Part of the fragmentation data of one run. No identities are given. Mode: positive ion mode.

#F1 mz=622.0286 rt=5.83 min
              Peak m/z relative abundance [%]
---------------------------------------------
               622.023                    100
               328.987                     19
               284.152                     18
               269.048                     18
               605.152                     18
               505.016                     17
               332.925                     16
               566.972                     16
               455.980                     15
               474.943                     15
               371.229                     15
               435.031                     14
               444.113                     13
               458.682                     13

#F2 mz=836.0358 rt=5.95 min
              Peak m/z relative abundance [%]
---------------------------------------------
               808.005                    100
               836.026                     49
               576.496                     33
               347.786                     24
               727.467                     21
               575.503                     20
               736.917                     19
               710.337                     17
               460.135                     16
               633.085                     15
               256.961                     15
               182.987                     15
               828.883                     14
               275.165                     14

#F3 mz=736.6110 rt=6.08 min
              Peak m/z relative abundance [%]
---------------------------------------------
               736.607                    100
               474.375                     33
               599.515                     27
               631.002                     24
               498.369                     23
               734.586                     20
               513.052                     19
               543.302                     19
               733.969                     18
               396.691                     14
               415.427                     14
               509.966                     14
               703.997                     12
               540.918                     12

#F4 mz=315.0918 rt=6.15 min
              Peak m/z relative abundance [%]
---------------------------------------------
               225.041                    100
               226.042                     23
               207.033                     17
               281.048                     14
               299.063                     14
               223.066                     12
               227.025                     12
               209.024                     11
               300.063                     10
               261.065                      7
               229.003                      7
               313.344                      7
               224.160                      6
               301.064                      6

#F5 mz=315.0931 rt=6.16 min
              Peak m/z relative abundance [%]
---------------------------------------------
               225.043                    100
               226.042                     36
               223.068                     28
               207.032                     22
               299.063                     18
               227.025                     11
               281.049                     10
               224.060                     10
               301.063                      8
               300.068                      7
               285.028                      7
               283.030                      7
               208.036                      6
               209.020                      4

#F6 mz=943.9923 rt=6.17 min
              Peak m/z relative abundance [%]
---------------------------------------------
               943.995                    100
               682.632                     16
               433.482                     14
               569.419                     13
               832.987                     13
               698.719                     12
               735.206                     12
               401.918                     12
               521.972                     12
               767.025                     11
               619.553                     10
               902.009                     10
               435.713                     10
               291.191                     10

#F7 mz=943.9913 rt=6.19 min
              Peak m/z relative abundance [%]
---------------------------------------------
               943.998                    100
               824.931                     13
               743.386                     12
               726.754                     11
               220.894                     10
               655.863                     10
               686.273                     10
               433.152                      9
               498.490                      9
               564.202                      9
               375.194                      9
               567.164                      9
               832.961                      9
               901.477                      8

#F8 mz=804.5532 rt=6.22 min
              Peak m/z relative abundance [%]
---------------------------------------------
               621.477                    100
               804.549                     32
               431.247                     24
               745.482                     23
               228.982                     21
               545.319                     21
               569.064                     20
               427.962                     19
               256.963                     19
               314.980                     19
               622.483                     19
               709.322                     18
               240.091                     18
               547.040                     17

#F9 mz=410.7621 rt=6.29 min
              Peak m/z relative abundance [%]
---------------------------------------------
               337.203                    100
               338.209                     60
               319.195                     55
               287.005                     27
               285.013                     23
               360.003                     22
               241.971                     22
               369.972                     22
               252.115                     19
               390.811                     19
               319.235                     18
               353.200                     17
               228.070                     17
               386.776                     17

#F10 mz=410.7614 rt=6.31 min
              Peak m/z relative abundance [%]
---------------------------------------------
               337.204                    100
               319.198                     32
               338.210                     17
               393.158                     16
               314.214                     15
               276.056                     15
               355.209                     14
               352.983                     13
               357.226                     12
               323.185                     11
               274.181                     10
               290.971                     10
               325.783                      9
               377.154                      9

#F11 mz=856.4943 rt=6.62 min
              Peak m/z relative abundance [%]
---------------------------------------------
               502.321                    100
               283.018                     71
               576.256                     70
               575.503                     56
               576.495                     29
               577.249                     29
               578.262                     27
               503.331                     26
               856.490                     26
               564.716                     20
               198.914                     19
               822.505                     18
               612.413                     17
               673.337                     16

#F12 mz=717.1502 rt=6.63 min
              Peak m/z relative abundance [%]
---------------------------------------------
               575.503                    100
               576.510                     42
               313.269                     13
               715.088                     11
               673.750                     10
               667.369                      9
               577.515                      8
               306.272                      8
               413.255                      8
               599.983                      7
               523.187                      7
               483.057                      7
               552.382                      7
               225.044                      6

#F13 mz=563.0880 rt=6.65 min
              Peak m/z relative abundance [%]
---------------------------------------------
               563.085                    100
               169.107                     17
               233.081                     15
               339.845                     14
               360.021                     13
               374.985                     13
               223.071                     13
               483.096                     12
               206.922                     10
               385.142                     10
               432.177                     10
               458.325                     10
               275.100                      9
               400.835                      9

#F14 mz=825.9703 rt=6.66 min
              Peak m/z relative abundance [%]
---------------------------------------------
               825.967                    100
               455.250                     20
               240.236                     17
               799.026                     16
               685.989                     15
               637.024                     15
               273.187                     14
               563.480                     13
               743.902                     13
               767.007                     13
               246.000                     12
               501.275                     12
               763.601                     12
               693.945                     12

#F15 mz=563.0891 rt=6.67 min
              Peak m/z relative abundance [%]
---------------------------------------------
               563.088                    100
               404.987                     12
               382.028                     11
               502.328                     11
               329.904                      8
               545.296                      8
               270.003                      8
               361.044                      8
               335.094                      7
               343.008                      7
               442.132                      7
               279.230                      7
               287.029                      7
               400.991                      7

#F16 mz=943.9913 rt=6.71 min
              Peak m/z relative abundance [%]
---------------------------------------------
               943.993                    100
               683.631                     20
               714.012                     20
               199.175                     19
               436.176                     18
               603.534                     17
               665.623                     16
               247.245                     16
               674.306                     16
               899.167                     16
               884.511                     15
               640.675                     14
               300.298                     14
               360.853                     14

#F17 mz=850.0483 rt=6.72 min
              Peak m/z relative abundance [%]
---------------------------------------------
               808.000                    100
               808.998                     21
               810.002                     10
               575.500                      8
               222.012                      4
               602.679                      3
               591.244                      3
               561.164                      3
               777.976                      3
               805.564                      3
               645.035                      3
               283.019                      3
               379.231                      3
               337.205                      3

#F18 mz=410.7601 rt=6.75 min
              Peak m/z relative abundance [%]
---------------------------------------------
               337.205                    100
               319.195                     25
               338.207                     25
               355.213                      9
               331.231                      8
               323.878                      8
               271.144                      8
               339.208                      8
               209.019                      7
               341.240                      6
               354.884                      6
               299.978                      6
               320.300                      5
               184.079                      5

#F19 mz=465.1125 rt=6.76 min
              Peak m/z relative abundance [%]
---------------------------------------------
               299.057                    100
               225.044                     77
               208.035                     24
               285.007                     23
               227.024                     21
               359.023                     21
               394.988                     21
               355.069                     20
               287.014                     19
               345.216                     16
               281.046                     16
               367.940                     16
               282.047                     15
               319.989                     15

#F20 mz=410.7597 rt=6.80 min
              Peak m/z relative abundance [%]
---------------------------------------------
               337.206                    100
               319.195                     26
               338.212                     16
               355.214                     13
               320.191                     12
               356.217                     10
               302.853                      8
               396.301                      7
               184.085                      5
               202.103                      5
               226.990                      5
               307.000                      5
               341.013                      5
               353.187                      4

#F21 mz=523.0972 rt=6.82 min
              Peak m/z relative abundance [%]
---------------------------------------------
               418.994                    100
               400.983                     49
               227.024                     34
               223.062                     29
               343.002                     21
               207.025                     18
               453.943                     18
               225.051                     16
               268.975                     15
               339.073                     14
               344.971                     14
               420.020                     13
               401.985                     13
               466.128                     12

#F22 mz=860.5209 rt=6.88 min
              Peak m/z relative abundance [%]
---------------------------------------------
               440.245                    100
               283.017                     90
               804.549                     83
               612.405                     80
               355.195                     65
               738.404                     63
               858.515                     58
               857.509                     55
               823.465                     51
               805.542                     47
               856.493                     46
               667.368                     42
               668.380                     28
               653.355                     27

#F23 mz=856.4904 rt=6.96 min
              Peak m/z relative abundance [%]
---------------------------------------------
               283.020                    100
               502.328                     97
               576.248                     40
               575.497                     31
               856.486                     31
               576.519                     28
               503.326                     23
               440.256                     21
               820.520                     19
               442.263                     19
               519.191                     17
               598.484                     15
               821.516                     14
               599.495                     13

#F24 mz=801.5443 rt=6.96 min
              Peak m/z relative abundance [%]
---------------------------------------------
               745.471                    100
               621.472                     50
               717.442                     28
               746.495                     22
               711.421                     20
               661.917                     17
               622.476                     17
               502.326                     16
               486.252                     14
               633.698                     14
               666.149                     14
               524.311                     14
               712.426                     13
               465.255                     13

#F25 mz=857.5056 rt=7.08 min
              Peak m/z relative abundance [%]
---------------------------------------------
               283.018                    100
               502.334                     81
               576.258                     48
               575.506                     41
               576.509                     39
               857.512                     38
               599.511                     32
               597.483                     30
               578.242                     24
               711.410                     15
               265.121                     13
               503.337                     13
               577.239                     12
               615.493                     12

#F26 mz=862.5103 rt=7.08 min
              Peak m/z relative abundance [%]
---------------------------------------------
               804.557                    100
               745.477                     67
               805.549                     48
               622.481                     32
               621.488                     32
               502.343                     26
               599.506                     25
               746.466                     24
               503.325                     18
               578.262                     18
               355.195                     16
               858.503                     15
               440.246                     14
               529.135                     13

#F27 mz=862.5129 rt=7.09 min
              Peak m/z relative abundance [%]
---------------------------------------------
               804.555                    100
               745.482                     85
               805.552                     77
               621.485                     33
               746.481                     29
               622.488                     28
               502.317                     26
               806.564                     22
               858.538                     21
               598.994                     19
               502.359                     19
               599.550                     18
               245.226                     18
               503.321                     18

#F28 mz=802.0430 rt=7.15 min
              Peak m/z relative abundance [%]
---------------------------------------------
               745.471                    100
               621.485                     42
               746.479                     35
               622.482                     23
               502.328                     15
               599.499                     15
               718.458                     14
               661.426                     12
               661.918                     10
               802.047                      9
               184.077                      9
               592.207                      9
               662.416                      9
               712.444                      8

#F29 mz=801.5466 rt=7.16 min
              Peak m/z relative abundance [%]
---------------------------------------------
               745.475                    100
               746.478                     30
               621.473                     25
               661.422                     24
               502.335                     23
               712.442                     13
               503.333                     10
               640.873                      9
               741.898                      9
               558.268                      9
               621.538                      9
               728.287                      8
               599.497                      8
               713.430                      7

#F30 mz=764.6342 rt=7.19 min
              Peak m/z relative abundance [%]
---------------------------------------------
               576.506                    100
               764.640                     72
               575.506                     43
               577.518                     41
               762.598                     38
               761.608                     31
               502.404                     30
               337.271                     26
               760.593                     26
               498.369                     19
               240.241                     18
               263.239                     16
               326.268                     16
               578.501                     16

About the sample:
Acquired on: maXis
Sample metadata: method: C18 reversed phase, ESI, maXis Q-TOF; run type: blank
Title: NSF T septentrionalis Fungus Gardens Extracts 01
